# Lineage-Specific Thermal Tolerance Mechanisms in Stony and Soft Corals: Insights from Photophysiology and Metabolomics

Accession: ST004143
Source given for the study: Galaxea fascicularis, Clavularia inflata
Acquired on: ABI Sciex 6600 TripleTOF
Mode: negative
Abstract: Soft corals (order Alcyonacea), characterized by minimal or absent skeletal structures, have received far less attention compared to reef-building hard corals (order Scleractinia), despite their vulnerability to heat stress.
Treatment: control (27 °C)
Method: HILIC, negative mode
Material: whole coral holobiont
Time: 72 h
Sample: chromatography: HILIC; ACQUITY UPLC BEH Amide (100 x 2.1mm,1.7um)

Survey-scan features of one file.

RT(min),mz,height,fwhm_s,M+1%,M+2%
2.93,542.336,2.7e4,4,30,-
2.93,544.349,2.7e4,6,30,-
2.93,258.062,2.4e4,4,-,-
2.93,214.072,2.0e4,4,-,-
2.93,138.056,1.9e4,4,-,-
2.93,360.095,1.7e4,4,-,-
2.93,606.328,1.6e4,5,33,39
2.93,708.234,1.4e4,6,31,38
2.93,706.236,1.2e4,6,46,-
2.93,182.046,1.1e4,4,-,-
2.93,654.293,9.8e3,6,33,90
2.93,325.202,7.8e3,3,-,-
2.93,562.305,7.3e3,4,28,40
2.93,1157.702,6.5e3,3,77,73
2.93,196.061,4.9e3,24,-,-
2.93,327.232,4.2e3,4,-,-
2.93,170.082,3.5e3,4,-,-
2.93,361.173,3.3e3,4,-,-
2.93,696.247,3.3e3,4,-,-
2.93,640.264,2.7e3,4,-,-
2.93,316.167,2.3e3,3,-,-
2.93,712.236,2.2e3,4,-,-
2.93,566.382,2.0e3,4,-,-
2.93,670.266,1.8e3,4,-,-
2.95,602.302,2.8e4,3,30,71
2.95,692.257,2.2e4,4,49,48
2.95,690.259,1.8e4,4,50,-
2.95,759.327,1.6e4,3,-,-
2.95,331.115,1.4e4,3,-,-
2.95,1025.679,1.3e4,3,63,-
2.95,477.309,1.2e4,4,-,-
2.95,632.311,1.1e4,5,-,-
2.95,243.171,1.1e4,3,-,-
2.95,634.310,8.1e3,5,-,-
2.95,594.438,5.8e3,4,34,-
2.95,540.321,5.2e3,4,-,-
2.95,642.426,5.1e3,4,-,-
2.95,765.433,4.6e3,4,43,-
2.95,222.077,4.6e3,3,-,-
2.95,552.306,3.7e3,3,34,-
2.95,492.235,3.5e3,3,-,-
2.95,502.288,3.0e3,8,-,-
2.95,379.173,2.9e3,3,-,-
2.95,469.159,2.8e3,5,-,-
2.95,586.265,2.7e3,4,-,-
2.95,385.222,2.6e3,3,-,-
2.95,644.427,2.3e3,3,-,-
2.95,516.075,2.2e3,3,-,-
2.95,409.222,2.2e3,5,-,-
2.96,492.345,2.5e4,6,27,-
2.96,941.614,7.8e3,3,56,-
2.96,356.983,5.9e3,15,-,-
2.96,354.986,5.5e3,14,-,-
2.96,195.976,4.8e3,8,-,-
2.96,364.071,4.3e3,3,-,-
2.96,193.978,4.2e3,7,-,-
2.96,301.982,4.0e3,7,-,-
2.96,588.265,3.5e3,3,-,-
2.96,142.973,3.4e3,6,-,-
2.96,140.975,3.3e3,6,-,-
2.96,303.979,3.2e3,8,-,-
2.96,869.555,3.1e3,3,-,-
2.97,751.420,3.9e4,5,59,99
2.97,490.329,2.9e4,6,29,-
2.97,322.104,2.0e4,5,18,-
2.97,1007.498,1.5e4,3,62,89
2.97,552.366,1.2e4,3,-,-
2.97,669.496,1.2e4,6,38,-
2.97,366.094,1.1e4,4,31,-
2.97,909.550,1.1e4,3,58,-
2.97,767.401,1.0e4,6,47,75
2.97,160.025,9.3e3,3,-,-
2.97,354.168,7.9e3,3,-,-
2.97,370.162,6.1e3,3,-,-
2.97,843.537,4.7e3,3,-,-
2.97,871.571,4.7e3,4,-,-
2.97,580.310,4.1e3,4,37,-
2.97,582.327,3.3e3,4,-,-
2.97,244.039,3.2e3,3,-,-
2.97,1027.533,2.3e3,3,-,-
2.98,558.330,3.4e4,10,32,37
2.98,514.306,3.2e4,4,27,-
2.98,755.420,1.4e4,5,40,-
2.98,142.051,1.1e4,3,-,-
2.98,556.312,9.6e3,3,-,-
2.98,362.019,8.3e3,3,-,-
2.98,520.326,7.6e3,3,-,-
2.98,576.285,7.5e3,3,-,-
2.98,534.274,7.4e3,3,-,-
2.98,715.455,6.9e3,3,-,-
2.98,614.395,6.2e3,4,-,-
2.98,478.325,6.1e3,6,-,-
2.98,536.271,3.2e3,3,-,-
2.98,655.403,3.2e3,5,-,-
2.98,361.124,3.1e3,3,-,-
2.98,847.343,3.0e3,3,-,-
2.98,1180.764,2.9e3,3,-,-
2.98,365.054,2.7e3,3,-,-
2.98,841.521,2.6e3,3,-,-
2.99,530.207,2.9e4,3,42,98
2.99,516.316,2.6e4,4,28,-
2.99,574.214,2.5e4,3,-,-
2.99,524.334,2.5e4,3,26,44
2.99,655.481,2.0e4,6,42,-
2.99,957.478,2.0e4,3,65,57
2.99,885.549,1.9e4,4,51,-
2.99,586.363,1.7e4,4,25,34
2.99,562.234,1.7e4,5,37,-
2.99,576.212,1.6e4,4,25,27
2.99,134.894,1.3e4,4,-,-
2.99,546.183,1.3e4,3,-,-
2.99,528.307,1.2e4,5,24,-
2.99,507.210,1.1e4,3,-,-
2.99,427.292,1.0e4,6,23,-
2.99,881.519,1.0e4,3,54,-
2.99,611.243,1.0e4,6,39,41
2.99,355.174,8.9e3,4,-,-
2.99,548.180,8.9e3,3,-,-
2.99,192.959,8.3e3,4,-,-
2.99,676.152,8.0e3,2,-,-
2.99,883.532,7.8e3,4,45,-
2.99,223.073,7.7e3,3,-,-
2.99,618.182,7.7e3,3,-,-
2.99,609.230,7.5e3,8,46,-
2.99,609.171,7.0e3,4,-,-
2.99,616.184,6.9e3,3,-,-
2.99,450.163,6.8e3,5,-,-
2.99,1025.524,6.7e3,5,-,-
2.99,512.204,6.5e3,3,-,-
2.99,645.160,6.0e3,5,-,-
2.99,428.133,5.7e3,5,-,-
2.99,381.191,5.6e3,7,-,-
2.99,457.302,5.5e3,5,-,-
2.99,632.168,5.3e3,3,-,-
2.99,557.225,4.8e3,5,-,-
2.99,419.169,4.7e3,10,-,-
2.99,1079.486,4.6e3,3,82,-
2.99,328.223,4.5e3,3,-,-
2.99,643.484,4.3e3,5,-,-
2.99,525.224,4.0e3,6,-,-
2.99,397.186,4.0e3,9,-,-
2.99,405.097,3.9e3,5,-,-
2.99,400.192,3.8e3,3,-,-
2.99,437.100,3.6e3,3,-,-
2.99,413.174,3.1e3,3,-,-
2.99,178.978,3.1e3,15,-,-
2.99,317.034,3.0e3,8,-,-
2.99,152.936,2.5e3,20,-,-
2.99,627.236,2.5e3,8,-,-
2.99,550.270,2.3e3,5,-,-
2.99,266.150,2.2e3,5,-,-
3.00,538.351,2.6e4,3,26,-
3.00,594.363,2.5e4,3,36,-
3.00,1055.471,2.4e4,2,65,60
3.00,522.269,2.4e4,4,29,43
3.00,1083.502,2.3e4,3,60,64
3.00,337.105,1.7e4,3,-,-
3.00,1081.498,1.6e4,3,85,-
3.00,991.468,1.5e4,3,-,-
3.00,494.239,1.4e4,5,29,40
3.00,989.467,1.2e4,3,-,-
3.00,1054.476,1.2e4,2,-,-
3.00,1043.511,1.1e4,3,72,-
3.00,366.130,9.0e3,3,-,-
3.00,598.258,8.7e3,3,-,-
3.00,462.839,8.3e3,4,-,-
3.00,342.166,8.1e3,3,-,-
3.00,240.028,8.1e3,5,-,-
3.00,959.548,7.3e3,3,-,-
3.00,1122.818,7.2e3,3,61,-
3.00,987.579,7.2e3,3,56,53
3.00,176.981,7.1e3,5,-,-
3.00,1015.487,5.5e3,3,-,-
3.00,295.079,5.5e3,3,-,-
3.00,283.093,5.1e3,3,-,-
3.00,943.650,4.8e3,3,-,-
3.00,629.467,4.2e3,3,-,-
3.00,477.269,3.2e3,5,-,-
3.00,346.083,3.2e3,4,-,-
3.00,407.202,3.0e3,6,-,-
3.00,311.054,2.8e3,4,-,-
3.00,493.278,2.5e3,5,-,-
3.00,194.956,2.3e3,4,-,-
3.00,251.093,2.3e3,3,-,-
3.00,469.227,2.2e3,11,-,-
3.01,546.309,2.8e4,2,31,-
3.01,927.619,2.2e4,3,46,-
3.01,622.303,2.2e4,3,-,-
3.01,606.325,2.0e4,3,39,-
3.01,369.227,1.8e4,4,21,-
3.01,363.050,1.3e4,4,-,-
3.01,153.067,8.4e3,5,-,-
3.01,293.114,8.3e3,3,-,-
3.01,404.185,7.6e3,3,-,-
3.01,405.201,6.1e3,4,-,-
3.01,429.197,5.4e3,7,-,-
3.01,344.144,3.3e3,5,-,-
3.01,296.082,2.2e3,4,-,-
3.02,500.277,2.9e4,5,30,-
3.02,899.590,1.8e4,3,-,-
3.02,443.214,1.7e4,4,23,-
3.02,987.676,1.3e4,4,51,-
3.02,544.299,1.1e4,3,-,-
3.02,620.285,7.9e3,3,-,-
3.02,576.327,5.4e3,5,-,-
3.02,643.329,5.3e3,3,-,-
3.02,224.033,5.2e3,5,-,-
3.02,211.061,4.3e3,8,-,-
3.02,134.047,4.1e3,5,-,-
3.02,489.247,3.9e3,4,-,-
3.02,528.268,2.5e3,5,-,-
3.04,568.353,3.5e4,3,36,25
3.04,838.560,2.6e4,5,49,13
3.04,453.271,2.5e4,3,24,-
3.04,630.376,1.2e4,3,-,-
3.04,460.282,9.0e3,4,-,-
3.04,925.648,8.0e3,3,-,-
3.04,474.343,6.7e3,5,-,-
3.04,283.264,6.0e3,13,-,-
3.04,836.544,5.4e3,4,47,-
3.04,536.370,5.3e3,4,-,-
3.04,570.228,5.1e3,4,-,-
3.04,824.582,4.6e3,3,-,-
3.04,344.039,4.4e3,3,-,-
3.04,157.123,3.9e3,82,-,-
3.04,394.135,3.8e3,4,-,-
3.04,957.626,3.3e3,4,-,-
3.04,449.251,2.9e3,11,-,-
3.04,510.208,2.8e3,5,-,-
3.04,822.564,2.7e3,4,-,-
3.04,454.163,2.7e3,3,-,-
3.04,629.362,2.4e3,3,-,-
3.04,796.548,2.0e3,3,-,-
3.04,123.902,2.0e3,8,-,-
3.04,246.138,1.8e3,3,-,-
3.04,692.237,1.8e3,3,-,-
3.05,578.295,3.3e4,4,44,22
3.05,626.346,2.9e4,3,39,-
3.05,574.321,1.5e4,5,41,-
3.05,534.251,1.0e4,4,-,-
3.05,498.261,9.5e3,4,38,-
3.05,608.390,9.1e3,4,-,-
3.05,676.265,8.8e3,4,-,-
3.05,521.261,8.5e3,4,-,-
3.05,895.552,7.4e3,3,-,-
3.05,552.326,7.2e3,3,-,-
3.05,759.326,7.0e3,3,-,-
3.05,660.288,6.2e3,4,-,-
3.05,252.064,6.1e3,6,-,-
3.05,482.126,5.7e3,3,-,-
3.05,917.629,5.6e3,4,-,-
3.05,546.359,4.9e3,3,-,-
3.05,932.617,4.8e3,4,41,-
3.05,433.244,4.6e3,3,-,-
3.05,457.267,4.3e3,3,-,-
3.05,699.193,4.3e3,6,-,-
3.05,483.246,3.9e3,9,-,-
3.05,600.268,3.8e3,3,-,-
3.05,357.060,3.5e3,5,-,-
3.05,661.283,3.3e3,4,-,-
3.05,447.260,3.3e3,4,-,-
3.05,414.277,3.2e3,3,-,-
3.05,159.030,2.8e3,6,-,-
3.05,636.248,2.6e3,3,-,-
3.05,974.691,2.5e3,4,-,-
3.05,565.357,2.2e3,4,-,-
3.05,606.374,2.1e3,4,-,-
3.06,434.898,1.4e4,5,24,-
3.06,399.260,1.1e4,9,25,-
3.06,369.144,9.7e3,4,-,-
3.06,139.984,5.9e3,3,-,-
3.06,602.343,4.6e3,5,-,-
3.06,458.263,3.4e3,3,-,-
3.07,229.003,2.5e4,3,-,-
3.07,213.025,1.9e4,3,19,18
3.07,396.163,1.6e4,4,-,-
3.07,945.671,1.3e4,3,67,21
3.07,603.348,6.5e3,6,45,-
3.07,240.098,3.2e3,6,-,-
3.07,498.327,2.0e3,4,-,-
3.08,595.382,2.3e4,2,-,-
3.08,71.014,2.0e4,3,-,-
3.08,333.168,8.8e3,4,-,-
3.08,434.266,6.3e3,6,-,-
3.08,664.374,6.2e3,5,35,-
3.08,361.175,2.2e3,3,-,-
3.09,208.120,1.8e4,4,11,-
3.09,724.388,1.5e4,5,44,-
3.09,1091.760,1.1e4,3,62,-
3.09,740.366,9.4e3,5,38,-
3.09,367.212,8.0e3,6,-,-
3.09,522.389,5.8e3,5,-,-
3.09,250.038,4.2e3,3,-,-
3.09,552.362,3.9e3,3,-,-
3.09,447.197,3.3e3,6,-,-
3.09,654.267,3.1e3,3,-,-
3.09,522.355,2.6e3,5,-,-
3.10,246.043,2.6e4,6,10,5
3.10,652.369,2.1e4,4,37,9
3.10,655.516,2.0e4,3,42,-
3.10,595.414,1.3e4,3,-,-
3.10,433.182,9.6e3,4,22,-
3.10,309.031,9.4e3,3,-,-
3.10,520.353,8.5e3,3,-,-
3.10,687.505,8.3e3,4,42,-
3.10,336.050,7.4e3,3,-,-
3.10,190.054,6.7e3,3,-,-
3.10,506.323,6.4e3,4,-,-
3.10,600.327,5.9e3,3,-,-
3.10,704.387,4.0e3,3,-,-
3.10,379.162,3.1e3,4,-,-
3.10,308.088,2.4e3,4,-,-
3.11,276.995,3.0e4,3,23,-
3.11,151.015,1.6e4,3,-,-
3.11,473.224,1.3e4,4,18,-
3.11,143.071,1.3e4,5,-,-
3.11,462.223,8.6e3,6,30,-
3.11,292.973,8.0e3,3,-,-
3.11,653.500,5.1e3,3,-,-
3.11,783.513,3.2e3,3,-,-
3.11,786.381,2.8e3,3,-,-
3.11,802.355,2.8e3,3,-,-
3.11,529.308,2.7e3,3,-,-
3.11,799.492,2.6e3,4,-,-
3.11,672.314,2.4e3,3,-,-
3.11,772.327,1.9e3,3,-,-
3.11,723.502,1.8e3,3,-,-
3.12,726.385,2.5e4,5,-,-
3.12,530.300,2.4e4,5,29,38
3.12,669.408,7.6e3,3,-,-
3.12,685.490,7.1e3,3,31,-
3.12,667.378,6.9e3,4,-,-
3.12,276.062,5.8e3,4,-,-
3.12,524.275,5.6e3,4,39,-
3.12,1150.885,4.6e3,3,78,-
3.12,808.377,3.9e3,3,-,-
3.12,116.035,3.9e3,3,-,-
3.12,1182.873,3.7e3,3,-,-
3.12,652.453,3.7e3,3,-,-
3.12,666.372,3.2e3,5,-,-
3.12,1136.832,3.2e3,3,-,-
3.12,659.376,3.1e3,9,-,-
3.12,566.589,2.9e3,4,-,-
3.12,343.080,2.6e3,7,-,-
3.12,341.146,2.4e3,3,-,-
3.12,171.139,2.3e3,87,-,-
3.13,710.407,3.8e4,5,47,29
3.13,1077.780,3.6e4,3,61,24
3.13,544.351,3.3e4,6,30,37
3.13,557.335,3.1e4,5,-,-
3.13,696.357,2.8e4,5,50,-
3.13,160.025,2.1e4,3,-,-
3.13,712.334,1.9e4,4,36,8
3.13,650.399,1.7e4,4,33,-
3.13,423.286,1.5e4,4,20,-
3.13,989.692,1.4e4,4,49,-
3.13,409.234,1.3e4,4,14,-
3.13,229.155,9.1e3,4,-,-
3.13,572.381,9.0e3,4,-,-
3.13,552.329,8.6e3,5,-,-
3.13,975.643,8.6e3,4,56,-
3.13,1075.766,8.1e3,3,59,-
3.13,551.381,7.9e3,3,-,-
3.13,639.484,6.4e3,4,42,-
3.13,1050.681,6.0e3,3,-,-
3.13,552.582,5.5e3,4,30,-
3.13,537.329,5.1e3,4,-,-
3.13,918.619,4.7e3,3,-,-
3.13,239.092,4.4e3,6,-,-
3.13,405.276,4.2e3,3,-,-
3.13,686.381,3.6e3,3,-,-
3.13,576.332,3.5e3,6,-,-
3.13,435.245,3.2e3,4,-,-
3.13,792.398,3.0e3,3,-,-
3.13,449.302,2.7e3,4,-,-
3.13,794.329,2.3e3,5,-,-
3.13,553.365,2.3e3,8,-,-
3.13,1053.733,2.2e3,3,-,-
3.13,221.081,2.1e3,6,-,-
3.13,505.291,2.1e3,3,-,-
3.14,500.276,1.5e4,4,24,-
3.14,413.275,1.4e4,15,22,-
3.14,975.706,1.1e4,3,-,-
3.14,671.476,1.1e4,3,44,-
3.14,1061.715,7.9e3,3,57,-
3.14,755.426,6.7e3,3,-,-
3.14,574.314,6.1e3,3,-,-
3.14,724.368,4.6e3,3,-,-
3.14,262.092,3.9e3,3,-,-
3.14,659.494,3.1e3,6,-,-
3.14,648.385,3.1e3,5,-,-
3.14,394.125,2.0e3,7,-,-
3.14,457.264,1.9e3,6,-,-
3.15,961.660,3.8e4,3,54,14
3.15,492.344,3.7e4,4,29,-
3.15,975.487,3.6e4,4,56,47
3.15,552.338,2.1e4,4,-,-
3.15,168.066,2.0e4,4,9,-
3.15,443.286,1.9e4,8,23,-
3.15,202.053,1.7e4,6,9,-
